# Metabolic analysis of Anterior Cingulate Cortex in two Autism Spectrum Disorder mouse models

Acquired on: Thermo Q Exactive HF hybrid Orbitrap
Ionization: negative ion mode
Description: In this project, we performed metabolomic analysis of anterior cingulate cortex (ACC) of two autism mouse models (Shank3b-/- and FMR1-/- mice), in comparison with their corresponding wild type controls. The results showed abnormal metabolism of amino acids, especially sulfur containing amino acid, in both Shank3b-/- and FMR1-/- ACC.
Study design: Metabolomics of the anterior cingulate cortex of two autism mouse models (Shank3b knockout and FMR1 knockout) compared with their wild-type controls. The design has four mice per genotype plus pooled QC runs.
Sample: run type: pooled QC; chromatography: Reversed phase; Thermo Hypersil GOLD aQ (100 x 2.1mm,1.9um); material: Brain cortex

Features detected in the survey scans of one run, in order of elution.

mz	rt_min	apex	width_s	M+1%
752.4124	16.11	1.0e5	26	-
754.4103	16.11	9.7e4	43	72
751.3039	16.11	9.5e4	13	-
934.5948	16.11	9.2e4	26	-
752.3045	16.11	8.7e4	27	-
636.4595	16.11	7.1e4	40	-
925.6335	16.11	6.4e4	14	-
674.3824	16.11	5.2e4	5	-
545.1920	16.11	4.7e4	8	-
865.6182	16.13	2.7e5	23	64
679.4082	16.13	2.2e5	22	-
995.5540	16.13	1.9e5	13	61
774.6194	16.13	1.8e5	33	-
757.4422	16.13	1.3e5	42	74
709.4030	16.13	1.3e5	21	-
696.4702	16.13	1.2e5	10	-
797.4164	16.13	1.1e5	30	-
674.5130	16.13	1.0e5	8	-
827.4116	16.13	1.0e5	30	75
1005.5558	16.13	1.0e5	32	-
620.4461	16.13	9.6e4	36	-
810.4498	16.13	8.8e4	6	-
824.5424	16.13	8.6e4	35	-
650.4379	16.13	7.7e4	38	-
802.5622	16.13	7.4e4	8	-
985.6064	16.13	6.3e4	21	-
767.3201	16.13	6.1e4	15	-
726.4209	16.13	6.0e4	10	-
801.5800	16.13	5.9e4	10	-
802.4106	16.13	5.8e4	8	-
741.4706	16.13	5.3e4	8	-
838.6411	16.14	2.5e5	17	48
994.5531	16.14	1.4e5	13	-
635.4220	16.14	8.1e4	43	-
607.1489	16.14	7.7e4	15	-
809.3290	16.14	6.7e4	13	-
933.5905	16.16	2.5e5	23	-
741.3902	16.16	1.4e5	29	-
819.1970	16.16	1.4e5	9	192
753.4089	16.16	1.3e5	27	-
782.4056	16.16	1.1e5	28	-
653.3767	16.16	1.0e5	14	-
676.3771	16.16	8.5e4	17	-
677.3743	16.16	7.3e4	18	-
575.4368	16.16	6.1e4	17	-
859.7097	16.16	5.3e4	5	-
865.5789	16.18	2.5e5	8	-
818.7094	16.18	2.1e5	7	45
818.4491	16.18	1.2e5	7	-
782.5350	16.18	1.0e5	8	-
926.5780	16.19	1.6e5	25	-
710.4033	16.19	8.3e4	33	-
845.5167	16.19	8.1e4	4	-
798.4183	16.19	7.0e4	35	63
856.6563	16.19	6.8e4	7	-
984.6078	16.19	5.9e4	23	-
704.6203	16.19	5.4e4	5	-
773.6203	16.19	2.4e5	38	-
992.5385	16.19	1.1e5	79	-
771.5174	16.19	9.8e4	7	-
785.4979	16.19	7.9e4	21	-
817.4124	16.19	7.0e4	30	-
965.6094	16.19	6.5e4	14	-
923.6368	16.19	6.2e4	27	-
772.4098	16.19	5.5e4	10	-
644.6006	16.19	5.3e4	9	-
971.5824	16.20	2.2e5	35	-
776.4906	16.20	1.7e5	6	-
675.3760	16.20	1.0e5	20	-
609.3524	16.20	8.7e4	98	-
928.6307	16.20	7.8e4	26	-
918.6272	16.20	6.6e4	6	-
748.3710	16.20	5.5e4	33	-
596.5273	16.21	2.8e5	7	48
860.5052	16.21	2.4e5	5	45
772.5886	16.21	2.0e5	20	-
1004.5554	16.21	1.3e5	40	-
762.8898	16.21	1.2e5	5	-
837.3664	16.21	7.5e4	53	-
773.4150	16.21	7.2e4	9	57
604.4312	16.22	2.3e5	45	-
619.4443	16.22	1.8e5	38	-
844.5150	16.22	1.5e5	5	-
635.4576	16.22	1.5e5	44	-
701.4183	16.22	1.5e5	49	-
649.4364	16.22	1.1e5	47	-
533.4074	16.22	1.0e5	38	-
897.6031	16.22	1.0e5	24	-
860.6403	16.22	8.9e4	8	-
877.5112	16.22	6.6e4	10	-
688.3494	16.22	6.4e4	24	-
833.5751	16.22	6.2e4	4	-
938.5668	16.22	6.0e4	4	-
817.3033	16.22	5.0e4	6	-
781.4068	16.22	5.0e4	8	-
706.6361	16.23	1.8e5	10	-
812.5064	16.23	1.1e5	5	67
966.5558	16.23	1.1e5	17	-
927.5780	16.23	1.0e5	23	-
775.6177	16.23	9.4e4	17	-
727.3077	16.23	9.1e4	33	-
643.3980	16.23	6.6e4	19	-
771.4034	16.23	6.5e4	12	-
607.1648	16.23	5.7e4	5	-
648.4380	16.23	5.7e4	14	-
913.6193	16.24	2.3e5	33	27
796.6328	16.24	2.0e5	12	56
887.6143	16.24	7.0e4	10	-
898.5161	16.24	6.3e4	16	-
693.4438	16.24	5.7e4	7	-
502.1855	16.24	5.6e4	21	-
849.6392	16.26	2.7e5	18	-
884.6812	16.26	2.2e5	10	46
983.6050	16.26	1.1e5	18	-
915.5931	16.26	9.3e4	13	-
824.5828	16.26	9.2e4	17	-
829.5966	16.26	5.0e4	6	-
702.5143	16.26	2.1e5	17	31
786.6011	16.26	1.9e5	19	-
646.6149	16.26	1.8e5	10	45
771.3504	16.26	1.2e5	39	73
707.6404	16.26	1.2e5	9	-
872.5459	16.26	1.1e5	5	-
850.4744	16.26	9.7e4	7	-
563.4210	16.26	8.5e4	47	-
928.5780	16.26	6.1e4	15	-
905.4848	16.26	5.6e4	5	-
714.4384	16.26	5.2e4	7	-
917.5402	16.27	2.4e5	21	87
972.5849	16.27	1.6e5	41	-
982.6029	16.27	1.1e5	10	-
885.7274	16.27	6.6e4	5	-
812.3195	16.27	5.4e4	3	-
910.6160	16.27	5.3e4	9	-
610.4010	16.27	5.2e4	6	-
823.5357	16.28	2.1e5	7	-
823.5823	16.28	1.2e5	18	-
857.5718	16.28	1.2e5	15	-
818.3098	16.28	1.0e5	5	-
821.5323	16.28	6.8e4	3	-
774.9423	16.28	6.2e4	5	-
756.5559	16.28	5.6e4	9	-
688.4938	16.29	1.9e5	7	29
804.5361	16.29	1.8e5	18	46
919.5542	16.29	1.1e5	25	-
960.6173	16.29	1.1e5	19	-
966.6103	16.29	8.0e4	22	-
878.5046	16.29	7.5e4	8	-
828.5936	16.29	7.1e4	9	-
847.0762	16.29	5.5e4	9	-
727.5310	16.31	2.5e5	18	-
723.4982	16.31	1.8e5	13	41
940.5402	16.31	1.6e5	10	80
782.5355	16.31	1.0e5	29	-
924.5977	16.31	7.5e4	15	-
796.5145	16.31	7.5e4	4	-
906.6293	16.31	7.1e4	12	-
779.3443	16.31	7.0e4	65	-
802.5064	16.31	6.9e4	5	-
794.4453	16.31	6.4e4	7	-
869.0742	16.31	6.1e4	6	-
773.5871	16.31	5.4e4	8	-
918.5944	16.31	5.1e4	5	-
822.5759	16.32	2.4e5	24	-
844.5661	16.32	2.1e5	12	55
950.6154	16.32	8.0e4	8	-
722.3553	16.32	6.7e4	21	-
805.5025	16.32	5.4e4	8	-
914.5783	16.34	1.3e5	5	-
683.4203	16.34	8.0e4	25	-
961.6214	16.34	5.6e4	8	-
967.6095	16.34	5.4e4	3	-
750.4361	16.35	7.9e4	26	-
785.9499	16.35	5.6e4	5	89
746.5158	16.37	2.6e5	7	-
878.5570	16.37	1.8e5	7	50
830.5571	16.37	1.4e5	12	55
939.4883	16.37	1.2e5	18	-
899.5299	16.37	7.2e4	23	-
813.5477	16.37	5.7e4	6	-
894.5483	16.37	5.3e4	6	-
758.5367	16.37	5.2e4	6	-
736.4564	16.37	4.7e4	5	-
708.6848	16.38	2.3e5	19	-
854.5570	16.38	2.2e5	7	39
602.5340	16.38	2.0e5	7	35
907.5361	16.38	1.0e5	24	-
632.5262	16.38	1.0e5	7	-
730.5360	16.38	6.8e4	25	-
802.5664	16.38	6.8e4	9	-
932.5007	16.40	2.9e5	24	-
983.5481	16.40	2.6e5	48	-
625.5176	16.40	2.5e5	7	36
662.4480	16.40	2.2e5	6	65
587.5220	16.40	1.5e5	6	-
782.6530	16.40	1.0e5	9	55
820.5118	16.40	1.0e5	17	-
903.4731	16.40	9.4e4	20	-
986.5478	16.40	7.8e4	31	-
693.3348	16.40	7.1e4	26	-
888.4533	16.41	1.7e5	7	57
838.4355	16.41	1.6e5	7	62
886.5256	16.41	1.1e5	5	-
842.6744	16.41	1.0e5	10	-
662.5554	16.41	8.8e4	6	-
676.5335	16.41	8.0e4	8	-
709.3543	16.41	6.3e4	14	-
677.5343	16.41	5.9e4	6	-
760.4913	16.42	1.5e5	3	55
800.4561	16.42	9.3e4	8	-
722.6888	16.42	9.2e4	16	-
898.5843	16.42	8.8e4	13	-
939.9936	16.42	6.9e4	23	-
922.5869	16.42	6.1e4	7	-
908.5401	16.42	5.8e4	8	-
689.4776	16.44	2.6e5	17	-
821.5688	16.44	1.5e5	16	-
916.5382	16.44	1.5e5	11	-
649.3320	16.44	8.3e4	23	-
754.5044	16.44	5.5e4	4	-
929.4784	16.44	5.3e4	10	-
908.6048	16.44	4.9e4	8	-
688.3500	16.44	4.6e4	20	-
725.5146	16.44	2.1e5	16	61
708.3509	16.44	1.9e5	17	-
808.5131	16.44	1.7e5	22	-
784.5874	16.44	1.5e5	16	-
839.5646	16.44	1.0e5	14	-
870.5526	16.44	1.0e5	8	-
942.6111	16.44	6.6e4	16	-
781.5026	16.44	5.5e4	21	-
758.5082	16.44	4.6e4	6	-
926.6173	16.44	4.4e4	20	-
585.3300	16.46	1.6e5	6	-
616.4727	16.46	1.3e5	8	-
794.5043	16.46	7.2e4	12	-
747.5759	16.46	6.2e4	23	-
984.5495	16.48	2.2e5	48	70
648.3325	16.48	1.7e5	24	-
802.6059	16.48	1.5e5	7	46
709.0185	16.48	1.4e5	19	-
691.3374	16.48	1.0e5	21	63
688.3763	16.48	6.2e4	10	-
694.4435	16.48	6.1e4	51	-
610.4010	16.48	5.4e4	13	-
712.4401	16.48	5.3e4	9	-
704.4279	16.48	5.3e4	8	-
726.4295	16.48	5.1e4	25	-
796.4215	16.48	4.6e4	5	-
731.3544	16.48	4.6e4	8	-
695.4380	16.48	4.5e4	7	-
886.7004	16.49	2.6e5	13	57
770.5694	16.49	2.0e5	16	40
746.4870	16.49	1.9e5	6	-
724.5743	16.49	9.5e4	8	-
690.5107	16.49	8.5e4	7	-
785.5928	16.49	8.1e4	14	-
833.6432	16.49	7.3e4	20	-
704.5243	16.49	6.9e4	8	-
691.5176	16.49	6.3e4	9	-
904.4739	16.49	5.4e4	18	-
904.6202	16.49	5.1e4	16	-
693.4440	16.49	4.5e4	14	-
742.4524	16.49	4.4e4	9	-
914.5585	16.51	2.0e5	9	51
902.5968	16.51	2.0e5	10	59
753.5611	16.51	1.9e5	12	-
745.4799	16.51	1.9e5	7	-
780.5442	16.51	1.9e5	7	-
719.4639	16.51	1.7e5	9	54
962.5755	16.51	1.5e5	9	47
896.5645	16.51	1.2e5	8	48
886.5485	16.51	9.3e4	22	-
822.6480	16.51	8.2e4	7	60
865.1241	16.51	8.2e4	5	-
544.5110	16.51	8.1e4	7	-
536.2376	16.51	7.2e4	28	-
946.5812	16.53	2.1e5	10	56
793.5068	16.53	1.7e5	17	-
801.4696	16.53	1.4e5	11	-
802.5351	16.53	1.3e5	9	52
902.5521	16.53	9.9e4	12	52
814.5349	16.53	9.2e4	7	-
733.4477	16.53	9.1e4	11	-
900.5427	16.53	9.0e4	12	-
876.4876	16.53	4.8e4	4	-
824.5630	16.54	1.6e5	8	58
791.6289	16.54	1.2e5	15	-
690.4809	16.54	1.1e5	15	-
864.4499	16.54	8.3e4	13	-
828.4864	16.54	6.8e4	9	-
817.4643	16.54	6.7e4	10	-
705.4249	16.54	6.5e4	31	-
702.5148	16.54	6.3e4	9	-
864.7032	16.54	5.0e4	7	-
749.4341	16.55	1.5e5	19	-
748.4353	16.55	1.3e5	21	-
741.4483	16.55	1.0e5	10	-
780.6354	16.55	9.3e4	9	-
680.4229	16.55	8.6e4	20	-
537.2343	16.55	6.0e4	13	-
792.4435	16.55	5.6e4	18	-
775.3586	16.55	5.2e4	7	-
908.9236	16.55	4.0e4	16	-
850.4706	16.55	9.2e4	9	65
958.6031	16.55	8.1e4	21	44
809.5179	16.55	7.7e4	24	-
817.5825	16.55	7.1e4	29	-
947.4469	16.55	4.1e4	15	-
778.5066	16.57	5.9e4	11	-
756.5219	16.57	5.6e4	7	-
758.5011	16.57	5.2e4	14	-
748.3713	16.57	4.0e4	3	-
701.5069	16.58	1.4e5	10	-
795.5181	16.58	1.2e5	18	66
940.6095	16.58	1.2e5	8	-
840.6551	16.58	9.6e4	13	-
593.2719	16.58	4.4e4	3	-
629.3823	16.58	4.2e4	4	-
879.5041	16.58	7.3e4	23	-
800.5124	16.58	4.1e4	14	-
823.2938	16.58	3.6e4	9	-
645.4023	16.58	3.5e4	5	-
833.6127	16.58	3.5e4	13	-
848.5467	16.60	6.6e4	5	54
910.6193	16.60	5.9e4	16	-
805.5046	16.60	5.7e4	10	-
815.5647	16.60	4.9e4	11	-
925.9796	16.60	4.7e4	12	-
870.5510	16.60	3.9e4	10	-
872.6414	16.61	2.7e5	16	54
801.9441	16.61	1.8e5	26	-
945.9424	16.61	1.3e5	15	82
930.4886	16.61	1.1e5	33	-
772.5511	16.61	1.1e5	17	-
881.5044	16.61	8.8e4	12	-
841.6603	16.61	4.6e4	8	-
559.4743	16.61	3.4e4	5	-
771.9327	16.61	2.1e5	26	83
941.6159	16.61	7.6e4	7	-
908.5403	16.61	6.5e4	9	-
707.3859	16.61	5.1e4	17	-
743.5442	16.61	4.9e4	5	-
790.6077	16.63	4.5e4	3	-
502.8149	16.63	3.5e4	10	-
938.9890	16.64	2.1e5	27	-
802.4436	16.64	1.4e5	23	55
862.5268	16.64	1.2e5	8	45
930.9889	16.64	8.8e4	36	-
846.5302	16.64	8.1e4	9	41
865.4563	16.64	5.2e4	8	-
724.4979	16.64	3.7e4	11	-
823.5468	16.64	3.7e4	9	-
722.6886	16.64	3.6e4	5	-
763.5546	16.64	3.4e4	3	-
642.4883	16.65	2.1e5	9	40
928.4721	16.65	1.9e5	18	88
803.5938	16.65	1.5e5	8	-
780.5930	16.65	1.0e5	11	54
782.5011	16.65	8.7e4	33	-
734.9144	16.65	7.5e4	27	84
945.4419	16.65	5.6e4	21	-
874.6519	16.65	5.1e4	12	-
905.5175	16.65	4.7e4	11	-
645.4515	16.67	2.1e5	9	-
671.4677	16.67	1.6e5	9	-
867.5125	16.67	1.5e5	17	-
773.5855	16.67	6.7e4	8	-
901.5454	16.67	5.6e4	18	-
854.4970	16.67	4.9e4	12	-
949.4560	16.67	4.7e4	13	-
704.4647	16.67	4.6e4	7	-
713.5618	16.67	9.1e4	8	-
904.5570	16.67	7.6e4	9	56
899.5321	16.67	5.2e4	13	-
716.5254	16.69	2.1e5	12	-
938.4859	16.69	2.0e5	21	-
675.5697	16.69	2.0e5	8	45
771.5128	16.69	1.4e5	14	-
730.5400	16.69	1.2e5	9	48
848.5668	16.69	6.9e4	6	62
667.4327	16.69	4.9e4	9	-
959.4872	16.69	4.4e4	15	-
1000.4727	16.69	4.0e4	12	-
768.6012	16.70	4.5e4	7	-
790.1624	16.70	4.4e4	6	49
743.4509	16.70	4.4e4	7	-
783.5405	16.70	4.2e4	8	-
824.5475	16.70	4.0e4	9	-
532.2586	16.70	3.8e4	14	-
831.4943	16.70	3.0e4	5	-
907.9267	16.70	2.7e4	9	-
912.5098	16.71	8.8e4	9	-
809.6718	16.71	8.4e4	13	-
862.4882	16.71	4.9e4	7	76
921.4758	16.71	3.0e4	4	-
710.4437	16.71	2.6e4	6	-
604.4958	16.71	2.2e4	11	-
876.5799	16.71	1.5e5	11	66
717.5288	16.71	1.0e5	12	-
